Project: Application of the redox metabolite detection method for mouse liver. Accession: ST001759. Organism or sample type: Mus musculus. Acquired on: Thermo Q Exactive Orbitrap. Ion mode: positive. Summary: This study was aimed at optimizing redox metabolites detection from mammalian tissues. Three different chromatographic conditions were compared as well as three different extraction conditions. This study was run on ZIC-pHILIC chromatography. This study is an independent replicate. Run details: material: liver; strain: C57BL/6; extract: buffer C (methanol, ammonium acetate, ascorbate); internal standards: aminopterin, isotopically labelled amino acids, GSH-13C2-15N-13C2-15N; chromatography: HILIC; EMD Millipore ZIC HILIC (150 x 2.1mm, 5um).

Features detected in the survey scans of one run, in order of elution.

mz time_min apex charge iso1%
157.134 2.77 6.1e4 - -
240.091 2.79 2.3e5 - -
740.674 2.79 5.2e4 - -
902.816 2.81 2.6e5 - -
238.063 2.81 1.9e5 - -
294.140 2.81 1.4e5 - -
412.320 2.81 1.3e5 - -
84.509 2.81 1.3e5 - -
600.520 2.81 1.1e5 1 48
139.123 2.81 1.1e5 - -
932.859 2.81 9.9e4 - -
546.464 2.81 9.1e4 - -
224.079 2.81 7.6e4 - -
312.362 2.81 7.2e4 - -
226.090 2.81 6.4e4 - -
130.086 2.84 2.5e5 - -
409.183 2.84 1.5e5 - -
905.834 2.84 1.3e5 - -
901.803 2.84 5.5e4 - -
295.165 2.84 4.8e4 - -
880.826 2.84 4.7e4 - -
614.483 2.84 4.3e4 - -
930.847 2.86 2.0e5 - -
820.738 2.86 7.4e4 - -
862.784 2.86 6.5e4 - -
354.124 2.86 5.4e4 - -
270.315 2.86 4.3e4 - -
196.154 2.89 1.2e5 - -
400.254 2.89 6.9e4 - -
494.324 2.89 6.7e4 - -
159.149 2.89 6.1e4 - -
251.123 2.89 5.9e4 - -
170.045 2.91 1.6e5 - -
117.139 2.91 7.0e4 - -
265.180 2.91 6.1e4 - -
192.168 2.91 4.5e4 - -
738.505 2.91 4.3e4 - -
520.436 2.91 4.1e4 - -
238.199 2.94 8.1e4 - -
628.550 2.94 7.4e4 - -
188.055 2.94 7.1e4 - -
369.351 2.94 6.7e4 - -
236.128 2.94 5.5e4 - -
238.002 2.94 5.0e4 - -
99.055 2.94 4.9e4 - -
616.477 2.94 4.1e4 - -
221.024 2.96 5.7e4 - -
256.073 2.96 5.6e4 - -
118.086 2.96 4.1e4 - -
316.211 2.99 1.6e5 - -
526.431 2.99 9.9e4 - -
684.612 2.99 7.7e4 - -
864.798 2.99 6.0e4 - -
241.154 2.99 4.2e4 - -
545.461 3.01 2.8e5 - -
449.366 3.01 1.3e5 - -
431.384 3.01 1.1e5 - -
879.818 3.01 8.3e4 - -
126.055 3.01 6.4e4 - -
214.253 3.01 5.2e4 - -
84.620 3.01 5.1e4 - -
150.027 3.01 5.0e4 - -
116.071 3.01 4.9e4 - -
141.139 3.01 4.7e4 - -
294.227 3.04 7.0e4 - -
354.285 3.04 6.3e4 - -
489.360 3.04 5.1e4 - -
358.201 3.04 4.5e4 - -
452.394 3.04 3.7e4 - -
292.165 3.04 3.7e4 - -
298.096 3.06 6.7e4 - -
149.013 3.06 4.9e4 - -
182.190 3.06 3.9e4 - -
304.211 3.09 9.9e4 - -
294.170 3.09 9.4e4 - -
374.063 3.09 8.1e4 - -
849.772 3.09 7.6e4 - -
247.107 3.09 6.3e4 - -
258.170 3.09 6.2e4 - -
341.397 3.09 5.7e4 - -
127.112 3.09 5.5e4 - -
141.091 3.09 5.2e4 - -
155.081 3.09 4.5e4 - -
115.112 3.09 4.4e4 - -
766.689 3.09 3.6e4 - -
353.120 3.11 2.5e5 - -
447.347 3.11 1.6e5 1 29
931.850 3.11 1.1e5 - -
305.160 3.11 8.7e4 - -
200.165 3.11 6.0e4 - -
124.039 3.11 5.6e4 - -
273.253 3.11 4.4e4 - -
211.169 3.11 4.0e4 - -
170.118 3.14 9.0e4 - -
172.170 3.14 8.9e4 - -
123.046 3.14 8.6e4 - -
794.722 3.14 8.6e4 - -
533.387 3.14 7.1e4 - -
155.107 3.14 6.5e4 - -
768.705 3.14 5.8e4 - -
837.771 3.14 5.5e4 - -
150.112 3.14 5.3e4 - -
421.321 3.14 4.9e4 - -
366.212 3.14 4.5e4 - -
253.179 3.14 4.4e4 - -
535.265 3.14 4.0e4 - -
837.613 3.14 3.6e4 - -
123.061 3.16 2.8e5 - -
903.819 3.16 1.7e5 - -
229.154 3.16 1.1e5 - -
203.139 3.16 1.1e5 - -
123.070 3.16 9.6e4 - -
123.042 3.16 9.3e4 - -
78.034 3.16 7.2e4 - -
712.643 3.16 6.1e4 - -
188.129 3.16 5.4e4 - -
268.104 3.16 4.9e4 - -
223.052 3.16 4.2e4 - -
111.092 3.16 4.2e4 - -
360.977 3.16 3.9e4 - -
80.049 3.19 1.4e5 - -
253.191 3.19 9.4e4 - -
169.170 3.19 6.6e4 - -
156.138 3.19 6.0e4 - -
399.250 3.21 2.4e5 - -
304.299 3.21 2.1e5 1 31
298.346 3.21 8.5e4 - -
175.048 3.21 7.5e4 - -
614.483 3.21 7.5e4 - -
214.180 3.21 6.9e4 - -
103.956 3.21 5.2e4 - -
488.301 3.21 5.0e4 - -
164.082 3.21 4.9e4 - -
556.441 3.21 4.6e4 - -
355.116 3.21 4.1e4 - -
774.597 3.21 3.9e4 - -
79.041 3.24 1.8e5 - -
136.039 3.24 1.6e5 - -
416.110 3.24 1.4e5 - -
573.491 3.24 1.4e5 - -
350.326 3.24 1.1e5 - -
244.154 3.24 1.1e5 - -
408.272 3.24 9.1e4 - -
235.169 3.24 8.8e4 - -
142.123 3.24 7.9e4 - -
825.772 3.24 7.1e4 - -
212.212 3.24 5.6e4 - -
101.060 3.24 5.5e4 - -
153.091 3.24 5.5e4 - -
654.566 3.24 5.3e4 - -
252.123 3.24 5.0e4 - -
128.070 3.24 4.0e4 - -
96.044 3.24 3.8e4 - -
169.122 3.24 3.8e4 - -
154.050 3.26 2.4e5 - -
123.092 3.26 2.0e5 - -
170.092 3.26 1.8e5 - -
476.394 3.26 1.5e5 - -
226.143 3.26 1.5e5 - -
192.168 3.26 5.8e4 - -
174.992 3.26 4.5e4 - -
638.571 3.26 4.2e4 - -
657.584 3.26 3.7e4 - -
148.043 3.29 2.2e5 - -
415.042 3.29 1.1e5 - -
369.351 3.29 5.8e4 - -
814.627 3.29 4.9e4 - -
99.055 3.29 4.9e4 - -
146.081 3.31 1.1e5 - -
176.038 3.31 1.0e5 - -
262.165 3.31 5.0e4 - -
232.083 3.31 4.6e4 - -
190.045 3.31 4.4e4 - -
169.134 3.31 4.2e4 - -
161.092 3.34 1.2e5 - -
358.980 3.34 7.1e4 - -
302.196 3.34 5.8e4 - -
601.523 3.34 4.7e4 - -
337.143 3.34 3.8e4 - -
400.305 3.36 5.2e4 - -
214.253 3.36 4.8e4 - -
378.357 3.36 4.3e4 - -
907.850 3.36 3.8e4 - -
273.253 3.36 3.2e4 - -
251.090 3.39 2.4e5 - -
144.065 3.39 2.1e5 - -
340.393 3.39 1.9e5 - -
448.290 3.39 1.6e5 - -
492.405 3.39 1.5e5 - -
233.092 3.39 1.0e5 - -
460.269 3.39 8.5e4 - -
588.446 3.39 7.2e4 - -
209.154 3.39 6.9e4 - -
354.067 3.39 6.8e4 - -
240.091 3.39 6.6e4 - -
278.150 3.39 5.4e4 - -
520.436 3.39 5.4e4 - -
306.300 3.39 4.9e4 - -
766.690 3.39 4.7e4 - -
188.092 3.39 4.4e4 - -
185.165 3.39 4.2e4 - -
792.550 3.39 4.2e4 - -
237.169 3.39 4.2e4 - -
355.284 3.39 4.2e4 - -
300.289 3.39 4.1e4 - -
186.196 3.39 3.9e4 - -
790.536 3.39 3.7e4 - -
362.210 3.39 3.6e4 - -
876.800 3.41 2.2e5 - -
168.123 3.41 4.9e4 - -
929.834 3.41 4.3e4 - -
278.269 3.41 3.4e4 - -
220.182 3.46 4.0e4 - -
740.675 3.49 4.4e4 - -
577.413 3.49 4.3e4 - -
177.055 3.49 4.1e4 - -
186.185 3.49 3.1e4 - -
208.191 3.49 3.0e4 - -
290.196 3.51 7.8e4 - -
824.768 3.51 7.7e4 - -
253.118 3.51 4.7e4 - -
240.180 3.51 4.4e4 - -
226.159 3.51 3.1e4 - -
138.091 3.51 2.7e4 - -
178.123 3.54 1.4e5 - -
116.107 3.54 5.3e4 - -
140.082 3.54 5.3e4 - -
684.202 3.54 4.9e4 - -
147.076 3.54 4.2e4 - -
846.752 3.54 3.9e4 - -
173.119 3.54 3.9e4 - -
421.321 3.54 3.6e4 - -
332.999 3.54 2.9e4 - -
177.091 3.54 2.8e4 - -
188.066 3.56 2.7e5 - -
156.040 3.56 1.7e5 - -
171.185 3.56 6.8e4 - -
580.322 3.56 4.7e4 - -
125.096 3.56 4.0e4 - -
143.040 3.56 3.2e4 - -
898.782 3.56 3.0e4 - -
297.058 3.59 9.8e4 - -
199.046 3.59 6.8e4 - -
354.124 3.59 4.0e4 - -
738.659 3.59 3.6e4 - -
465.376 3.61 8.9e4 - -
864.799 3.61 6.3e4 1 77
251.046 3.61 3.6e4 - -
178.035 3.61 3.5e4 - -
410.186 3.61 3.4e4 - -
685.616 3.61 3.4e4 - -
407.269 3.64 2.7e5 - -
146.980 3.64 2.5e5 - -
239.175 3.64 2.1e5 - -
271.074 3.64 1.2e5 - -
874.784 3.64 1.0e5 - -
238.089 3.64 8.1e4 - -
185.092 3.64 6.0e4 - -
232.076 3.64 5.4e4 - -
141.091 3.64 4.1e4 - -
370.432 3.64 3.9e4 - -
665.465 3.64 3.6e4 - -
231.134 3.67 5.7e4 - -
493.408 3.67 5.7e4 - -
319.138 3.67 5.7e4 - -
186.149 3.67 3.7e4 - -
782.721 3.67 3.5e4 - -
780.705 3.67 2.9e4 - -
838.782 3.69 5.9e4 - -
364.136 3.69 4.5e4 - -
306.111 3.69 3.6e4 - -
252.123 3.69 3.5e4 - -
853.801 3.69 3.2e4 - -
285.200 3.69 2.9e4 - -
377.145 3.72 2.7e5 - -
414.141 3.72 7.7e4 - -
863.787 3.74 3.7e4 - -
811.756 3.74 3.3e4 - -
233.174 3.74 3.3e4 - -
252.078 3.74 3.3e4 - -
269.160 3.77 5.1e4 - -
399.127 3.77 4.9e4 - -
169.061 3.77 4.6e4 - -
264.126 3.77 4.4e4 - -
144.102 3.77 4.2e4 - -
113.071 3.77 4.0e4 - -
657.585 3.77 3.9e4 - -
788.671 3.77 3.3e4 - -
142.086 3.79 1.5e5 - -
144.927 3.79 1.3e5 - -
234.918 3.79 4.1e4 - -
797.740 3.79 3.9e4 - -
839.786 3.79 3.4e4 - -
758.220 3.79 3.1e4 - -
173.201 3.79 2.9e4 - -
277.237 3.79 2.8e4 - -
436.304 3.79 2.7e4 - -
240.101 3.82 1.2e5 - -
297.144 3.82 1.1e5 - -
232.138 3.82 8.8e4 - -
178.152 3.82 8.4e4 - -
173.081 3.82 6.8e4 - -
155.081 3.82 6.2e4 - -
768.705 3.82 5.0e4 - -
71.049 3.82 3.9e4 - -
137.071 3.82 3.7e4 - -
933.864 3.82 3.6e4 - -
232.145 3.84 2.4e5 - -
232.142 3.84 2.2e5 - -
85.028 3.84 8.1e4 - -
232.170 3.84 7.9e4 - -
378.149 3.84 5.1e4 - -
232.135 3.84 4.8e4 - -
232.248 3.84 4.7e4 - -
173.119 3.84 4.4e4 - -
362.211 3.84 4.3e4 - -
138.055 3.84 3.3e4 - -
448.349 3.84 2.4e4 - -
118.123 3.87 9.2e4 - -
730.166 3.87 8.7e4 - -
763.594 3.87 4.0e4 - -
682.596 3.87 3.6e4 - -
221.096 3.87 3.6e4 - -
865.802 3.87 3.2e4 - -
233.152 3.89 1.3e5 - -
205.137 3.89 3.8e4 - -
178.035 3.89 3.7e4 - -
174.112 3.89 2.7e4 - -
150.112 3.92 2.0e5 - -
128.071 3.92 4.5e4 - -
124.039 3.92 4.3e4 - -
232.132 3.92 4.2e4 - -
360.977 3.92 4.0e4 - -
421.321 3.94 3.8e4 - -
212.212 3.94 2.8e4 - -
877.803 3.97 1.3e5 - -
822.753 3.97 1.1e5 - -
875.787 3.97 6.5e4 - -
242.284 3.97 3.9e4 - -
334.338 3.97 3.9e4 - -
237.105 3.97 3.7e4 - -
738.659 3.97 3.5e4 - -
496.421 3.97 3.4e4 - -
612.182 3.97 3.0e4 - -
88.022 3.97 2.7e4 - -
212.103 3.99 2.3e5 - -
904.830 3.99 2.0e5 - -
380.337 3.99 7.4e4 - -
821.741 3.99 4.1e4 - -
253.093 3.99 3.8e4 - -
853.802 3.99 3.4e4 - -
172.141 3.99 3.0e4 - -
172.097 4.02 2.4e5 - -
809.741 4.02 4.1e4 - -
153.066 4.02 3.5e4 - -
426.210 4.02 3.2e4 - -
189.123 4.04 1.4e5 - -
337.143 4.04 2.8e4 - -
230.139 4.07 7.4e4 - -
483.408 4.07 3.2e4 - -
173.201 4.07 3.1e4 - -
196.126 4.07 2.7e4 - -
616.478 4.09 3.5e4 - -
898.783 4.09 3.4e4 - -
752.514 4.09 3.3e4 - -
74.060 4.09 3.0e4 - -
806.721 4.09 3.0e4 - -
219.134 4.12 9.2e4 - -
245.113 4.12 6.8e4 - -
269.101 4.12 6.0e4 - -
252.080 4.12 5.7e4 - -
477.398 4.12 5.0e4 - -
190.050 4.12 4.6e4 - -
290.196 4.12 4.4e4 - -
780.706 4.12 3.6e4 - -
229.236 4.12 3.4e4 - -
522.356 4.12 3.3e4 - -
138.049 4.12 2.9e4 - -
145.985 4.12 2.8e4 - -
273.059 4.14 6.7e4 - -
244.190 4.14 4.7e4 - -
355.284 4.17 4.3e4 - -
289.033 4.17 3.9e4 - -
178.035 4.17 3.3e4 - -
199.108 4.17 3.1e4 - -
296.135 4.19 1.2e5 - -
260.160 4.19 8.1e4 - -
277.184 4.19 6.0e4 - -
229.086 4.19 3.5e4 - -
710.628 4.19 3.4e4 - -
177.091 4.19 3.0e4 - -
280.105 4.19 2.8e4 - -
305.268 4.22 6.1e4 - -
262.176 4.22 5.0e4 - -
134.027 4.22 4.5e4 - -
333.300 4.22 3.8e4 - -
334.338 4.22 3.5e4 - -
217.118 4.24 2.7e5 1 13
162.998 4.24 7.0e4 - -
160.133 4.24 3.9e4 - -
